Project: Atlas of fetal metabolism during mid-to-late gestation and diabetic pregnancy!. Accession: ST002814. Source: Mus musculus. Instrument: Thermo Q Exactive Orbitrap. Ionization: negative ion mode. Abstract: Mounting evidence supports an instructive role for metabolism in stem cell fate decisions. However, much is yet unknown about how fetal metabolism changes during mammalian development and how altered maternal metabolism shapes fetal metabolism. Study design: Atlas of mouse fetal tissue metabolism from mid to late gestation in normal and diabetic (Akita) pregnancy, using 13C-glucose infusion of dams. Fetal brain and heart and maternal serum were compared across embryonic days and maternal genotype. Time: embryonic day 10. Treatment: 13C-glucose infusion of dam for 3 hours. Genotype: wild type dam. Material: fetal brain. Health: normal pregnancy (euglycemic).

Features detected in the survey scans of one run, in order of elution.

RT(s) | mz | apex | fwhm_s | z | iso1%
268 | 219.0765 | 2.0e4 | 26 | - | -
268 | 224.0920 | 1.9e4 | 48 | - | -
268 | 85.0029 | 1.9e4 | 201 | - | -
268 | 244.1183 | 1.7e4 | 61 | - | -
268 | 142.0859 | 1.6e4 | 36 | - | -
268 | 213.1850 | 1.5e4 | 39 | - | -
268 | 158.0446 | 1.5e4 | 23 | - | -
272 | 207.0764 | 9.3e4 | 23 | - | -
272 | 168.0806 | 7.6e4 | 292 | - | -
272 | 268.9454 | 6.6e4 | 13 | - | -
272 | 343.0624 | 4.9e4 | 26 | - | -
272 | 325.9665 | 4.6e4 | 16 | - | -
272 | 270.1014 | 4.5e4 | 26 | - | -
272 | 243.1230 | 3.6e4 | 39 | - | -
272 | 154.0244 | 3.6e4 | 42 | - | -
272 | 174.9535 | 3.0e4 | 42 | - | -
272 | 324.1656 | 2.5e4 | 13 | - | -
272 | 341.1742 | 2.4e4 | 13 | - | -
272 | 181.0164 | 2.3e4 | 23 | - | -
272 | 122.0710 | 1.9e4 | 36 | - | -
272 | 217.0345 | 1.9e4 | 20 | - | -
272 | 142.9947 | 1.9e4 | 48 | - | -
272 | 229.0708 | 1.8e4 | 36 | - | -
272 | 229.0925 | 1.8e4 | 26 | - | -
272 | 347.1105 | 1.8e4 | 26 | - | -
272 | 211.0075 | 1.7e4 | 26 | - | -
272 | 283.1632 | 1.7e4 | 13 | - | -
275 | 89.0445 | 2.5e5 | 16 | - | -
275 | 161.0442 | 2.0e5 | 39 | - | -
275 | 301.9997 | 1.3e5 | 16 | - | -
275 | 182.8974 | 1.1e5 | 61 | - | -
275 | 160.0965 | 1.1e5 | 32 | - | -
275 | 204.0867 | 1.1e5 | 32 | - | -
275 | 201.1121 | 1.0e5 | 45 | - | -
275 | 89.0352 | 6.7e4 | 20 | - | -
275 | 158.1173 | 6.6e4 | 36 | - | -
275 | 241.1072 | 4.3e4 | 42 | - | -
275 | 174.0760 | 3.8e4 | 29 | - | -
275 | 184.0969 | 3.0e4 | 32 | - | -
275 | 166.0604 | 3.0e4 | 54 | - | -
275 | 165.9961 | 2.9e4 | 83 | - | -
275 | 94.9545 | 2.9e4 | 201 | - | -
275 | 197.0201 | 2.6e4 | 67 | - | -
275 | 193.0496 | 2.4e4 | 74 | - | -
275 | 131.0699 | 1.7e4 | 55 | - | -
275 | 470.0075 | 1.5e4 | 51 | - | -
275 | 245.1387 | 1.5e4 | 29 | - | -
275 | 209.0896 | 1.3e4 | 32 | - | -
278 | 144.9741 | 6.7e4 | 86 | - | -
278 | 130.0910 | 4.5e4 | 32 | - | -
278 | 348.0903 | 4.3e4 | 32 | - | -
278 | 130.1030 | 4.0e4 | 35 | - | -
278 | 156.9877 | 2.6e4 | 16 | - | -
278 | 339.1222 | 2.4e4 | 29 | - | -
278 | 308.0725 | 2.3e4 | 26 | - | -
278 | 196.0718 | 1.9e4 | 23 | - | -
278 | 266.1148 | 1.8e4 | 29 | - | -
278 | 275.9346 | 1.7e4 | 45 | - | -
278 | 223.0097 | 1.7e4 | 19 | - | -
278 | 173.9829 | 1.6e4 | 26 | - | -
278 | 277.9307 | 1.4e4 | 32 | - | -
281 | 103.0135 | 2.3e5 | 29 | - | -
281 | 264.1083 | 6.5e4 | 32 | - | -
281 | 171.0035 | 5.4e4 | 58 | - | -
281 | 130.1015 | 5.0e4 | 42 | - | -
281 | 236.9523 | 3.5e4 | 35 | - | -
281 | 313.9302 | 3.4e4 | 38 | - | -
281 | 150.0159 | 3.2e4 | 35 | - | -
281 | 306.0572 | 2.9e4 | 45 | - | -
281 | 237.9496 | 2.5e4 | 29 | - | -
281 | 204.1142 | 2.0e4 | 26 | - | -
281 | 128.0729 | 1.5e4 | 22 | - | -
281 | 130.0924 | 1.5e4 | 26 | - | -
281 | 254.0753 | 1.1e4 | 19 | - | -
285 | 217.0820 | 2.5e5 | 35 | 1 | 21
285 | 202.1074 | 8.2e4 | 45 | - | -
285 | 176.0553 | 7.8e4 | 35 | - | -
285 | 280.0779 | 6.5e4 | 19 | - | -
285 | 220.0921 | 6.4e4 | 35 | - | -
285 | 281.0983 | 5.7e4 | 23 | - | -
285 | 251.0312 | 5.3e4 | 25 | - | -
285 | 208.0717 | 4.5e4 | 35 | - | -
285 | 213.0118 | 3.8e4 | 22 | - | -
285 | 136.0060 | 3.6e4 | 35 | - | -
285 | 184.9507 | 2.5e4 | 22 | - | -
285 | 121.0395 | 1.3e4 | 54 | - | -
288 | 273.0757 | 1.5e5 | 29 | - | -
288 | 152.0087 | 1.3e5 | 25 | - | -
288 | 182.9360 | 9.7e4 | 93 | - | -
288 | 300.1194 | 6.1e4 | 29 | - | -
288 | 130.0698 | 5.6e4 | 42 | - | -
288 | 101.9794 | 3.8e4 | 25 | - | -
288 | 184.9329 | 3.1e4 | 93 | - | -
288 | 166.0298 | 2.5e4 | 122 | - | -
288 | 94.9692 | 2.4e4 | 109 | - | -
288 | 94.9817 | 1.8e4 | 22 | - | -
288 | 239.9866 | 1.8e4 | 26 | - | -
288 | 130.0132 | 1.6e4 | 42 | - | -
288 | 128.0182 | 1.4e4 | 25 | - | -
288 | 121.0136 | 1.1e4 | 22 | - | -
291 | 179.0659 | 5.1e4 | 22 | - | -
291 | 444.1975 | 4.6e4 | 35 | - | -
291 | 123.9873 | 2.9e4 | 25 | - | -
291 | 339.9264 | 2.8e4 | 22 | - | -
291 | 151.0247 | 2.7e4 | 22 | - | -
291 | 182.9311 | 2.5e4 | 29 | - | -
291 | 134.0809 | 2.5e4 | 32 | - | -
291 | 184.8947 | 2.3e4 | 49 | - | -
291 | 304.1029 | 1.7e4 | 13 | - | -
291 | 355.1863 | 1.3e4 | 22 | - | -
294 | 111.0186 | 3.0e5 | 35 | - | -
294 | 131.0084 | 9.0e4 | 29 | - | -
294 | 112.0138 | 6.8e4 | 25 | - | -
294 | 296.0728 | 6.5e4 | 26 | - | -
294 | 283.1326 | 4.8e4 | 32 | - | -
294 | 267.0728 | 3.7e4 | 32 | - | -
294 | 244.0309 | 2.7e4 | 19 | - | -
294 | 134.9717 | 2.5e4 | 138 | - | -
294 | 250.0672 | 2.4e4 | 26 | - | -
294 | 148.0606 | 1.9e4 | 22 | - | -
294 | 212.0589 | 1.9e4 | 22 | - | -
294 | 266.0889 | 1.6e4 | 22 | - | -
294 | 233.0770 | 1.6e4 | 19 | - | -
294 | 138.9862 | 1.5e4 | 35 | - | -
294 | 100.0515 | 1.4e4 | 25 | - | -
294 | 100.0026 | 1.4e4 | 41 | - | -
294 | 185.0919 | 1.3e4 | 22 | - | -
294 | 269.2481 | 1.2e4 | 63 | - | -
298 | 187.0712 | 1.2e5 | 32 | - | -
298 | 150.0381 | 9.3e4 | 25 | - | -
298 | 233.0205 | 6.4e4 | 22 | - | -
298 | 390.1331 | 6.1e4 | 38 | 1 | 20
298 | 188.0351 | 5.7e4 | 22 | - | -
298 | 253.0493 | 5.3e4 | 32 | - | -
298 | 317.0997 | 3.8e4 | 35 | - | -
298 | 232.0252 | 2.6e4 | 25 | - | -
298 | 148.0899 | 2.2e4 | 16 | - | -
298 | 148.0228 | 2.1e4 | 22 | - | -
298 | 319.0758 | 1.7e4 | 16 | - | -
298 | 328.9743 | 1.6e4 | 22 | - | -
298 | 148.0364 | 1.6e4 | 13 | - | -
298 | 171.0401 | 1.4e4 | 41 | - | -
298 | 154.0132 | 1.2e4 | 13 | - | -
298 | 139.0500 | 1.2e4 | 13 | - | -
298 | 439.1277 | 1.1e4 | 22 | - | -
301 | 144.0289 | 2.7e5 | 29 | 1 | 7
301 | 95.0237 | 1.2e5 | 25 | - | -
301 | 126.0183 | 1.1e5 | 29 | - | -
301 | 209.0404 | 1.1e5 | 25 | - | -
301 | 231.0226 | 8.2e4 | 19 | - | -
301 | 98.0234 | 6.8e4 | 169 | - | -
301 | 266.0624 | 6.2e4 | 22 | - | -
301 | 147.9948 | 2.3e4 | 22 | - | -
301 | 100.0390 | 2.1e4 | 85 | - | -
301 | 146.0493 | 2.1e4 | 16 | - | -
301 | 327.9958 | 1.5e4 | 16 | - | -
301 | 317.0779 | 1.5e4 | 13 | - | -
301 | 127.0499 | 1.2e4 | 29 | - | -
301 | 418.1823 | 1.2e4 | 29 | - | -
301 | 185.0557 | 1.2e4 | 25 | - | -
301 | 156.0289 | 1.1e4 | 19 | - | -
304 | 116.0339 | 1.6e5 | 61 | - | -
304 | 199.0712 | 1.1e5 | 25 | 1 | 13
304 | 74.0233 | 9.7e4 | 25 | - | -
304 | 322.0080 | 9.1e4 | 19 | - | -
304 | 320.1607 | 4.9e4 | 19 | - | -
304 | 168.0265 | 4.7e4 | 22 | - | -
304 | 293.0983 | 3.6e4 | 16 | - | -
304 | 104.0339 | 2.9e4 | 32 | - | -
304 | 357.1332 | 2.8e4 | 22 | - | -
304 | 166.0778 | 2.2e4 | 22 | - | -
304 | 272.0182 | 1.9e4 | 16 | - | -
304 | 312.9793 | 1.6e4 | 13 | - | -
304 | 147.0416 | 1.6e4 | 16 | - | -
304 | 165.0291 | 1.4e4 | 25 | - | -
304 | 337.0868 | 1.4e4 | 19 | - | -
304 | 230.0272 | 1.3e4 | 16 | - | -
304 | 189.0870 | 1.2e4 | 13 | - | -
307 | 119.0336 | 1.5e5 | 61 | - | -
307 | 203.0662 | 1.3e5 | 29 | - | -
307 | 320.0102 | 1.1e5 | 19 | - | -
307 | 225.0636 | 8.0e4 | 19 | - | -
307 | 236.0039 | 7.8e4 | 38 | - | -
307 | 192.0322 | 6.5e4 | 51 | - | -
307 | 283.0776 | 4.3e4 | 13 | - | -
307 | 414.1695 | 4.3e4 | 22 | - | -
307 | 146.0506 | 3.3e4 | 16 | - | -
307 | 195.0432 | 2.4e4 | 25 | - | -
307 | 114.0182 | 1.9e4 | 55 | - | -
307 | 155.0336 | 1.6e4 | 32 | - | -
307 | 317.9945 | 1.6e4 | 16 | - | -
307 | 176.0010 | 1.5e4 | 23 | - | -
307 | 82.0284 | 1.3e4 | 22 | - | -
307 | 175.0237 | 1.3e4 | 16 | - | -
310 | 189.0392 | 7.8e4 | 22 | - | -
310 | 338.0723 | 7.5e4 | 16 | - | -
310 | 130.0496 | 6.3e4 | 38 | - | -
310 | 337.0434 | 6.1e4 | 32 | 1 | 29
310 | 284.0146 | 5.2e4 | 19 | - | -
310 | 136.0390 | 4.2e4 | 32 | - | -
